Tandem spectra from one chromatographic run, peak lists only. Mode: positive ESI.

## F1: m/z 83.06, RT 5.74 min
#Product m/z,intensity
80.035,11
83.061,100

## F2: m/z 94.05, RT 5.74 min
#Product m/z,intensity
80.035,97
82.014,100
92.000,16

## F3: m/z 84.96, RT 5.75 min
#Product m/z,intensity
84.960,100
85.029,23
85.065,16

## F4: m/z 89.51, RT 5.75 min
#Product m/z,intensity
77.999,23
87.005,100

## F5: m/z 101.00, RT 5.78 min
#Product m/z,intensity
83.050,100
89.003,31
98.008,5

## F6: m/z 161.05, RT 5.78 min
#Product m/z,intensity
88.022,4
105.034,10
129.028,14
133.065,10
137.987,27
138.033,100
147.038,92
156.043,5

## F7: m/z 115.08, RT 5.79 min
#Product m/z,intensity
79.055,6
92.000,7
97.065,100

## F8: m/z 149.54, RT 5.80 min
#Product m/z,intensity
80.946,4
105.963,25
116.966,20
121.029,43
122.032,4
126.973,5
129.028,14
138.033,91
139.982,13
140.951,6
147.039,100

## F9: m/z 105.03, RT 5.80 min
#Product m/z,intensity
77.039,10
81.034,4
95.050,79
105.034,100

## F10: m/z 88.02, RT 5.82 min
#Product m/z,intensity
77.002,19
85.007,31
86.007,97
88.022,100

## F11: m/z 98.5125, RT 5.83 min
#Product m/z,intensity
77.999,13
81.070,13
87.005,100
90.948,8
96.010,9

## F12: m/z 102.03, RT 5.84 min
#Product m/z,intensity
79.018,100
88.024,28

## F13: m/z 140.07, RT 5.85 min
#Product m/z,intensity
80.946,4
105.034,5
111.969,6
114.089,4
116.966,15
116.972,2
129.028,6
138.033,31
140.068,100

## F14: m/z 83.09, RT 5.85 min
#Product m/z,intensity
80.035,7
81.034,7
83.086,100

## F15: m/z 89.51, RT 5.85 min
#Product m/z,intensity
75.497,6
77.999,24
87.005,100

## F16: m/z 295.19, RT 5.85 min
#Product m/z,intensity
75.996,5
83.086,6
85.029,100
85.953,4
101.024,39
102.062,5
110.029,4
115.087,9
133.102,9
133.852,5
139.112,28
161.096,7
164.092,21
165.055,5
175.111,23
175.831,5
179.106,10
181.119,38
193.123,43
203.107,21
221.117,98
226.182,4
239.127,20
277.186,9
295.188,6

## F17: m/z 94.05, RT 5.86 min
#Product m/z,intensity
80.035,100
80.932,15
82.014,66
82.929,24
91.001,27
92.000,28

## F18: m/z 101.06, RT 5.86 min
#Product m/z,intensity
83.050,100
83.086,6
89.002,11
101.060,55

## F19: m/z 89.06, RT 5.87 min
#Product m/z,intensity
77.999,23
87.005,100

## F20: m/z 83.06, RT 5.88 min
#Product m/z,intensity
80.035,28
83.061,100

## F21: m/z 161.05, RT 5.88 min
#Product m/z,intensity
84.960,6
88.022,12
117.070,7
133.065,14
137.987,23
138.033,61
147.038,100
156.044,4

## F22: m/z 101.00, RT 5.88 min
#Product m/z,intensity
83.050,100
89.002,20

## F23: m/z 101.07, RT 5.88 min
#Product m/z,intensity
83.050,100
84.090,5
89.003,15
98.008,5
101.071,25

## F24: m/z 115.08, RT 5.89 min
#Product m/z,intensity
90.948,5
97.065,100

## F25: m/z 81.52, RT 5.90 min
#Product m/z,intensity
79.018,100
79.055,61

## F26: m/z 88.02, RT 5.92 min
#Product m/z,intensity
85.007,17
86.007,99
88.022,100

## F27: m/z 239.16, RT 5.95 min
#Product m/z,intensity
78.988,9
95.086,23
105.034,12
109.102,10
170.021,12
239.162,100

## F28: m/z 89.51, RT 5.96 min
#Product m/z,intensity
75.497,6
77.999,23
87.005,100

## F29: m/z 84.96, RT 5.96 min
#Product m/z,intensity
84.960,100
85.029,26
85.052,3
85.065,15

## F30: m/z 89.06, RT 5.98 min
#Product m/z,intensity
77.999,22
87.005,100

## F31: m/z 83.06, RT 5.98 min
#Product m/z,intensity
80.035,6
83.061,100

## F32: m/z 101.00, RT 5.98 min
#Product m/z,intensity
83.050,100
89.003,27
98.008,5

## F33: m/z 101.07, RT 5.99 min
#Product m/z,intensity
83.050,100
89.003,15
101.071,19

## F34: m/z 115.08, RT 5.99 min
#Product m/z,intensity
79.055,6
82.995,4
92.000,5
97.065,100

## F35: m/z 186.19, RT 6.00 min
#Product m/z,intensity
75.027,17
79.021,22
93.037,17
116.107,81
127.094,13
130.123,12
145.104,41
163.115,100

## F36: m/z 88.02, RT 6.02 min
#Product m/z,intensity
85.007,13
86.007,100
88.022,40

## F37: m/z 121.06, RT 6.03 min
#Product m/z,intensity
91.055,18
93.070,100
95.049,7

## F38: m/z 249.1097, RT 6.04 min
#Product m/z,intensity
118.079,5
150.068,16
161.096,100
176.120,6
249.109,74

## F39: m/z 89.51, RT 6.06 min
#Product m/z,intensity
75.497,5
77.999,25
87.005,100

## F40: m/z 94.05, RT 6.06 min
#Product m/z,intensity
80.035,95
82.014,100
82.995,15
92.000,16

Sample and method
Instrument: Q Exactive
Method: Q Exactive
Material: mixture of 137 standard compounds
Dose: 10 nM
Run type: standard
Data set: 137 Standarts QE No Background
MassIVE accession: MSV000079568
